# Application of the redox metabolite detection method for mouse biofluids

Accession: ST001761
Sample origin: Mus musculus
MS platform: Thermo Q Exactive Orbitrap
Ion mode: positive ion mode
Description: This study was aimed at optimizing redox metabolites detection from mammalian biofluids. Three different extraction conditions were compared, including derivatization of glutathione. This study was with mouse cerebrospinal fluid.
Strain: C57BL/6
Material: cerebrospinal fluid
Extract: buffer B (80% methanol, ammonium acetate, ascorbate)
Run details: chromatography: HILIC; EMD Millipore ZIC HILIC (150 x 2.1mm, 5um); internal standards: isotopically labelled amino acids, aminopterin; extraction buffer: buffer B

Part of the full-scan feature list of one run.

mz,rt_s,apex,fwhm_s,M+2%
363.046,843,2.1e4,20,-
195.138,843,1.8e4,98,-
235.154,843,1.5e4,12,-
239.083,845,3.4e4,21,-
266.078,845,3.2e4,22,-
249.067,845,2.0e4,19,-
331.016,845,2.0e4,25,-
362.210,845,1.6e4,15,-
172.141,845,1.5e4,12,-
226.086,846,3.0e4,22,-
225.196,846,2.1e4,65,-
149.071,846,2.0e4,8,-
620.435,846,1.8e4,37,-
150.091,846,1.8e4,39,-
155.047,846,1.7e4,19,-
261.121,846,1.6e4,17,-
265.044,846,1.6e4,18,-
664.461,846,1.6e4,20,-
234.134,846,1.6e4,23,-
127.087,846,1.5e4,16,-
199.091,848,6.7e4,22,-
267.112,848,2.3e4,17,-
84.081,848,2.2e4,20,-
476.198,848,1.7e4,11,-
217.179,848,1.6e4,9,-
231.069,849,5.9e4,21,-
239.128,849,2.2e4,97,-
211.952,849,1.7e4,27,-
234.149,849,1.5e4,13,-
116.107,849,1.5e4,17,-
337.033,851,1.9e4,15,-
557.245,851,1.8e4,38,-
140.107,851,1.7e4,45,-
112.076,851,1.6e4,24,-
217.089,851,1.6e4,15,-
141.066,851,1.5e4,72,-
326.146,851,1.5e4,29,-
154.123,852,4.1e4,22,-
125.038,852,2.8e4,24,-
177.109,854,4.1e4,22,-
251.135,854,2.0e4,12,-
418.893,854,1.6e4,17,-
186.912,854,1.6e4,20,-
118.050,855,2.0e4,32,-
99.055,855,1.5e4,21,-
262.165,857,1.8e4,9,-
211.096,858,1.6e4,17,-
482.404,858,1.6e4,15,-
196.126,858,1.6e4,42,-
155.982,858,1.5e4,15,-
181.159,860,1.6e4,17,-
225.091,860,1.6e4,14,-
255.231,860,1.4e4,14,-
246.181,861,7.3e4,21,-
214.180,861,2.4e4,210,-
133.101,861,1.7e4,24,-
220.925,861,1.6e4,18,-
167.143,861,1.5e4,26,-
150.128,861,1.4e4,33,-
200.172,863,2.4e4,296,-
221.138,863,1.8e4,71,-
493.348,863,1.8e4,23,-
465.376,863,1.6e4,29,-
87.044,863,1.6e4,24,-
183.138,864,2.9e4,42,-
121.101,864,2.2e4,32,-
166.064,864,2.0e4,186,-
173.165,864,1.9e4,41,-
448.349,864,1.8e4,91,-
154.948,864,1.7e4,26,-
435.299,864,1.7e4,36,-
141.139,864,1.5e4,14,-
278.268,866,2.2e4,38,-
396.915,866,1.9e4,35,-
198.112,866,1.8e4,62,-
144.102,866,1.6e4,21,-
576.409,868,2.8e4,18,-
188.129,868,2.5e4,65,-
760.217,868,2.2e4,130,-
278.902,868,2.2e4,32,-
438.378,868,2.1e4,57,-
355.154,868,2.0e4,47,-
173.117,868,2.0e4,33,-
229.143,868,1.9e4,24,-
526.431,868,1.8e4,35,-
156.102,868,1.7e4,51,-
193.159,868,1.6e4,14,-
166.046,868,1.6e4,35,-
218.936,869,2.2e4,136,-
314.146,869,1.8e4,88,-
173.081,869,1.7e4,42,-
125.038,871,2.2e4,6,-
163.112,871,2.2e4,95,-
126.091,871,2.1e4,38,-
418.892,871,1.9e4,17,-
182.024,871,1.9e4,39,-
172.141,871,1.7e4,24,-
180.087,871,1.6e4,33,-
126.066,871,1.5e4,21,-
122.006,872,5.5e4,353,-
100.024,872,3.2e4,166,-
476.198,872,2.2e4,23,-
476.393,872,1.9e4,33,-
220.199,872,1.8e4,35,-
150.091,872,1.7e4,15,-
91.054,872,1.6e4,23,-
336.310,872,1.4e4,14,-
167.154,874,3.6e4,14,-
121.040,874,3.0e4,9,-
535.264,874,2.4e4,15,-
149.071,874,1.9e4,38,-
240.142,874,1.9e4,54,-
211.133,874,1.7e4,9,-
116.053,874,1.6e4,47,-
146.925,874,1.6e4,15,-
166.097,874,1.6e4,21,-
124.112,874,1.6e4,23,-
166.086,874,1.6e4,20,-
108.081,874,1.5e4,52,-
171.959,875,2.5e4,56,-
217.180,875,1.6e4,20,-
400.856,875,1.6e4,33,-
227.200,875,1.6e4,41,-
308.885,877,4.3e4,119,-
130.933,877,3.5e4,173,-
125.038,877,2.5e4,12,-
539.163,877,2.2e4,157,-
283.224,877,2.0e4,9,-
374.856,877,1.9e4,50,-
180.102,877,1.9e4,15,-
137.060,877,1.9e4,26,-
343.895,877,1.8e4,8,-
318.900,877,1.7e4,32,-
236.897,878,4.6e4,278,-
212.986,878,2.2e4,77,-
182.009,878,1.9e4,54,-
133.101,878,1.8e4,122,-
237.169,880,2.6e4,250,-
130.097,880,2.5e4,26,-
326.146,880,1.9e4,63,-
150.128,880,1.9e4,8,-
250.994,880,1.7e4,11,-
107.085,880,1.5e4,23,-
344.891,881,2.4e4,71,-
223.096,881,2.3e4,88,-
154.086,881,2.2e4,67,-
177.112,881,2.2e4,38,-
168.138,881,2.1e4,42,-
305.251,881,1.5e4,26,-
217.950,881,1.5e4,14,-
197.101,883,5.9e4,24,-
189.148,883,2.8e4,204,-
116.071,883,2.6e4,47,-
175.112,883,2.2e4,67,-
83.060,883,2.2e4,79,-
251.978,883,1.9e4,23,-
112.039,883,1.7e4,11,-
121.086,883,1.7e4,81,-
350.326,883,1.6e4,20,-
124.076,883,1.6e4,36,-
187.132,884,2.6e4,96,-
309.226,884,1.5e4,14,-
211.169,886,3.3e4,288,-
167.143,886,1.7e4,38,-
409.183,886,1.6e4,17,-
176.116,887,5.2e4,24,-
184.130,887,5.1e4,26,-
125.038,887,3.4e4,24,-
158.093,887,3.3e4,23,-
184.920,887,2.3e4,98,-
576.409,887,2.2e4,26,-
118.050,887,2.1e4,75,-
415.211,887,2.0e4,23,-
488.357,887,2.0e4,42,-
159.100,887,1.8e4,14,-
138.105,887,1.8e4,26,-
217.180,887,1.5e4,9,-
219.083,889,3.1e4,26,-
266.914,889,2.9e4,106,-
155.047,889,2.0e4,78,-
177.123,889,2.0e4,84,-
137.071,889,1.8e4,60,-
154.948,889,1.6e4,17,-
164.107,889,1.6e4,14,-
75.093,889,1.5e4,9,-
124.097,889,1.5e4,29,-
221.074,890,2.5e4,36,-
288.195,890,2.1e4,108,-
99.055,890,1.6e4,33,-
274.910,892,4.7e4,268,-
229.091,892,3.3e4,26,-
167.103,892,2.6e4,26,-
217.107,892,2.5e4,35,-
191.128,892,2.1e4,127,-
343.895,892,1.6e4,11,-
170.925,893,2.3e4,86,-
157.028,893,1.6e4,136,-
201.148,893,1.5e4,23,-
158.081,893,1.5e4,15,-
98.984,895,3.4e4,21,-
250.891,895,2.2e4,72,-
193.159,895,1.9e4,17,-
284.294,895,1.8e4,24,-
220.133,895,1.7e4,57,-
231.159,895,1.6e4,11,-
149.096,895,1.6e4,44,-
550.217,896,1.9e4,111,-
153.066,896,1.6e4,36,-
140.107,896,1.6e4,8,-
284.221,896,1.5e4,11,-
448.290,896,1.5e4,62,-
278.268,899,2.1e4,100,-
177.112,899,1.9e4,33,-
200.201,899,1.6e4,9,-
188.941,899,1.5e4,62,-
212.164,901,2.0e4,87,-
168.138,901,1.7e4,21,-
290.884,901,1.5e4,14,-
149.071,901,1.5e4,17,-
210.170,901,1.5e4,27,-
332.005,902,2.7e4,69,-
300.923,902,2.0e4,30,-
136.112,902,1.9e4,42,-
197.117,902,1.7e4,47,-
177.976,904,1.8e4,12,-
179.128,904,1.6e4,12,-
270.279,904,1.6e4,9,-
305.268,904,1.5e4,11,-
120.972,905,5.5e4,350,-
182.024,905,2.1e4,266,-
140.118,905,1.8e4,35,-
161.092,905,1.5e4,29,-
155.154,905,1.4e4,9,-
179.064,907,3.1e4,314,-
380.241,907,2.6e4,106,-
234.134,907,1.9e4,54,-
87.044,908,2.0e4,59,-
344.891,910,2.2e4,44,-
335.906,910,1.6e4,20,-
183.174,910,1.5e4,42,-
244.190,911,1.8e4,78,-
140.107,913,2.3e4,24,-
247.226,913,2.1e4,96,-
166.086,913,1.5e4,11,-
159.065,914,2.2e4,140,-
116.016,914,1.7e4,107,-
832.238,914,1.7e4,56,-
96.044,914,1.5e4,18,-
124.097,914,1.5e4,30,-
223.169,914,1.5e4,12,-
143.154,914,1.5e4,20,-
125.038,916,3.2e4,18,-
126.091,916,2.5e4,121,-
413.884,916,1.6e4,24,-
154.948,916,1.6e4,17,-
278.903,916,1.5e4,38,-
224.083,917,1.5e4,26,-
292.908,919,2.6e4,41,-
284.221,919,1.5e4,30,-
240.096,919,1.5e4,15,-
125.038,920,2.3e4,6,-
166.046,920,1.6e4,35,-
150.091,920,1.5e4,12,-
133.065,920,1.4e4,21,-
400.350,922,2.0e4,20,-
178.903,922,1.7e4,23,-
200.201,922,1.7e4,68,-
193.159,922,1.7e4,38,-
117.102,922,1.6e4,17,-
396.915,922,1.6e4,44,-
164.107,922,1.5e4,20,-
127.087,923,2.3e4,23,-
189.135,923,2.3e4,23,-
211.952,923,1.9e4,57,-
408.272,923,1.9e4,24,-
620.435,923,1.9e4,11,-
302.868,923,1.5e4,20,-
98.984,925,3.8e4,21,-
199.133,925,1.8e4,62,-
127.050,925,1.7e4,119,-
293.174,925,1.5e4,15,-
137.025,926,2.0e4,123,-
359.922,928,1.9e4,18,-
235.154,928,1.7e4,50,-
305.251,928,1.7e4,42,-
172.141,928,1.5e4,33,-
166.086,928,1.5e4,15,-
125.038,929,2.6e4,12,-
145.170,929,1.6e4,14,-
118.065,929,1.5e4,15,-
180.102,929,1.5e4,39,-
183.149,931,3.0e4,18,-
155.118,931,2.6e4,26,-
137.071,931,2.0e4,17,-
155.982,931,2.0e4,29,-
139.087,931,2.0e4,154,-
84.044,931,1.8e4,45,-
318.900,931,1.6e4,15,-
171.959,932,2.4e4,109,-
448.349,932,1.6e4,12,-
170.925,934,1.7e4,9,-
200.164,935,3.0e4,172,-
557.246,935,2.3e4,59,-
159.157,935,1.9e4,18,-
283.225,935,1.7e4,17,-
194.154,935,1.5e4,24,-
698.252,935,1.5e4,14,-
234.134,937,2.1e4,29,-
314.146,937,1.5e4,12,-
98.984,940,3.2e4,14,-
182.009,940,2.3e4,86,-
125.037,940,2.1e4,17,-
173.117,940,2.1e4,154,-
250.891,940,2.0e4,81,-
128.951,940,1.6e4,14,-
215.973,940,1.5e4,12,-
181.159,941,1.8e4,87,-
535.264,941,1.7e4,57,-
275.164,941,1.7e4,30,-
118.086,943,6.7e4,6,-
284.196,943,6.3e4,17,-
113.071,943,5.3e4,5,-
226.180,943,3.5e4,68,-
121.040,943,3.5e4,35,-
203.183,943,3.4e4,17,-
143.081,943,3.1e4,26,-
128.071,943,3.0e4,45,-
180.087,943,3.0e4,23,-
204.087,943,2.7e4,24,-
316.188,943,2.6e4,104,-
576.409,943,2.6e4,130,-
250.051,943,2.6e4,17,-
154.086,943,2.5e4,115,-
144.102,943,2.4e4,88,-
532.384,943,2.4e4,72,-
230.175,943,2.2e4,32,-
150.128,943,2.2e4,57,-
340.267,943,2.2e4,95,-
198.112,943,2.2e4,24,-
96.081,943,2.1e4,14,-
322.295,943,2.1e4,12,-
137.071,943,2.1e4,23,-
438.378,943,1.9e4,23,-
448.290,943,1.8e4,14,-
166.097,943,1.7e4,33,-
435.299,943,1.5e4,6,-
168.138,944,2.4e4,33,-
166.107,944,2.0e4,107,-
177.112,944,1.7e4,27,-
261.121,944,1.7e4,30,-
136.112,944,1.7e4,32,-
370.981,944,1.6e4,14,-
284.867,944,1.5e4,29,-
180.964,944,1.5e4,18,-
251.046,946,2.6e4,178,-
227.200,946,2.0e4,68,-
112.039,947,1.8e4,29,-
340.882,949,2.7e4,77,-
190.050,949,2.4e4,60,-
150.091,949,1.8e4,57,-
116.002,949,1.8e4,83,-
197.117,950,1.6e4,36,-
185.092,952,5.9e4,8,-
202.069,952,4.1e4,11,-
113.071,952,3.7e4,5,-
91.054,952,2.4e4,65,-
141.066,952,2.2e4,199,-
146.081,952,2.0e4,75,-
335.906,952,2.0e4,32,-
117.102,952,1.8e4,36,-
124.097,952,1.5e4,12,-
114.066,954,5.1e4,9,-
125.038,954,2.6e4,17,-
352.971,954,1.7e4,20,-
305.251,954,1.5e4,17,-
251.164,954,1.5e4,11,-
212.986,955,2.1e4,30,-
155.047,955,2.1e4,88,-
405.299,955,2.0e4,63,-
275.978,955,1.9e4,15,-
170.925,957,2.4e4,30,-
280.104,958,3.1e4,223,-
231.159,958,2.1e4,14,-
137.060,958,1.8e4,59,-
360.864,958,1.6e4,24,-
193.159,960,1.6e4,15,-
167.143,960,1.6e4,45,-
125.060,960,1.5e4,36,-
235.153,960,1.4e4,14,-
221.074,961,2.3e4,48,-
340.915,961,1.8e4,81,-
140.107,961,1.6e4,41,-
213.148,963,1.5e4,20,-
125.038,964,2.0e4,12,-
116.071,964,1.9e4,59,-
244.190,964,1.6e4,44,-
415.211,964,1.5e4,11,-
178.123,966,2.6e4,244,-
150.128,966,2.4e4,53,-
620.435,966,2.3e4,21,-
